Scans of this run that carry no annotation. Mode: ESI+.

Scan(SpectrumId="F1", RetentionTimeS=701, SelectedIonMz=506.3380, masses=np.array([71.0865,73.0473,129.0695,171.1228,172.9913,222.1830,245.0596,255.1676,258.0518,281.2023,287.1131,297.2556,333.1368,381.1823,383.1342,401.9884,403.9798,466.3122]), heights=np.array([41,19,16,17,17,100,16,17,17,26,22,18,17,15,15,15,20,16]))

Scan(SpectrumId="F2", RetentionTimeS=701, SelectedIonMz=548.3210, masses=np.array([89.0650,145.1010,211.1247,225.0090,233.1541,244.8496,271.1472,306.7692,334.1262,349.1447,395.1984,424.1990,429.2194,478.4225,506.3693,507.3674,508.3617,516.5515]), heights=np.array([10,6,21,12,24,7,13,12,12,9,7,11,10,12,30,100,17,8]))

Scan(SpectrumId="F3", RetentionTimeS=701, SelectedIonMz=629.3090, masses=np.array([133.0826,177.1079,279.1868,281.1851,283.2523,283.2613,283.2791,284.2664,297.1569,297.1876,315.1631,336.1696,350.1422,353.1799,490.3583,588.2365,607.3904,607.8734]), heights=np.array([28,27,27,100,27,29,50,26,31,52,20,25,26,20,22,22,22,21]))

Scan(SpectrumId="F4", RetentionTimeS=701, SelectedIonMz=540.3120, masses=np.array([95.0885,133.0861,168.0950,178.1194,229.1745,235.2063,237.1676,255.0728,255.2394,257.2700,269.1052,269.1203,270.1230,270.1410,284.1729,296.1870,327.2007,437.9922]), heights=np.array([27,100,25,22,54,27,35,23,27,24,28,30,27,59,42,44,63,25]))

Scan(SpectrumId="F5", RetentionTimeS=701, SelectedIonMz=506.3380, masses=np.array([95.0927,107.9714,148.0322,211.1124,222.1884,241.0852,253.1315,268.1642,280.0928,319.2419,321.0577,351.7173,361.3020,407.1684,424.4356,443.3053,466.3476,489.5159]), heights=np.array([22,20,19,100,21,23,42,19,23,35,24,31,19,29,24,30,69,33]))

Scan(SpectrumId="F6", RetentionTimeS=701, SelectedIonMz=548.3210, masses=np.array([197.0758,211.1148,212.1108,221.1208,222.1840,265.2739,296.2031,365.1356,407.2462,413.2960,427.2167,503.3480,506.3639,507.3435,507.3665,508.3852,533.3153,548.3143]), heights=np.array([17,27,13,13,17,10,21,10,15,10,10,10,16,32,100,22,11,42]))

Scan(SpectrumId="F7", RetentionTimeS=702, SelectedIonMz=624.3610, masses=np.array([101.0652,117.0877,169.0544,211.1131,217.0871,253.1487,281.1888,284.2673,312.1758,313.1879,325.1710,328.1395,425.3996,565.3121,597.1489,606.3530,607.3400,624.3629]), heights=np.array([5,5,10,7,5,6,5,4,16,5,6,5,6,6,5,8,5,100]))

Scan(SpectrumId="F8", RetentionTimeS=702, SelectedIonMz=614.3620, masses=np.array([212.9494,213.0885,233.1805,279.1976,285.2027,335.1698,336.1804,337.0730,352.2483,357.1204,395.1861,415.2528,473.7181,529.1384,568.3384,574.2832,587.3629,597.3962]), heights=np.array([47,40,44,42,68,100,42,34,52,42,49,82,45,57,38,67,41,37]))

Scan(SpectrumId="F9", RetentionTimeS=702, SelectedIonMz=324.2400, masses=np.array([81.0709,83.0837,86.1042,95.0839,96.9231,99.0395,107.0920,137.1402,147.0878,158.1124,177.1063,227.1398,241.1809,255.1367,283.2556,284.2822,284.2981,306.2876]), heights=np.array([10,8,12,9,15,8,9,31,15,12,9,9,13,9,22,16,100,9]))

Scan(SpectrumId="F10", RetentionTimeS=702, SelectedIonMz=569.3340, masses=np.array([81.0595,133.0898,203.1167,211.1100,211.1233,238.9886,253.1248,255.1586,263.1461,286.0894,295.1790,299.1966,371.2308,381.2342,451.2934,464.2845,468.2927,532.3466]), heights=np.array([43,39,77,48,55,58,55,61,100,39,73,74,51,58,58,39,40,39]))

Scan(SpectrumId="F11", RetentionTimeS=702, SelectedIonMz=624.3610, masses=np.array([101.0609,124.1170,211.1111,219.1058,224.1204,281.1869,285.1955,321.1953,334.1721,342.9318,347.1235,414.2795,443.3554,464.3000,568.3484,570.3431,579.2411,585.3245]), heights=np.array([100,25,36,38,45,53,31,38,41,46,39,46,25,34,31,34,43,31]))

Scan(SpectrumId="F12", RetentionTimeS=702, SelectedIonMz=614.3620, masses=np.array([117.0889,133.0860,133.0937,164.1114,254.2050,269.1467,281.1960,313.1802,319.1510,319.1613,319.1791,321.1419,335.1587,410.1853,415.2725,443.2844,469.3495,579.3168]), heights=np.array([60,100,63,60,79,65,65,47,85,68,55,60,99,79,98,60,77,79]))

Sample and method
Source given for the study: cover crops
Preparation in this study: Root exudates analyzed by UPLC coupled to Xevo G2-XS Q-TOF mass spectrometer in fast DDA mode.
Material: root exudate
Dataset: CoverCrop RootExudates LCMS/MS DDA
Keywords: cover crops
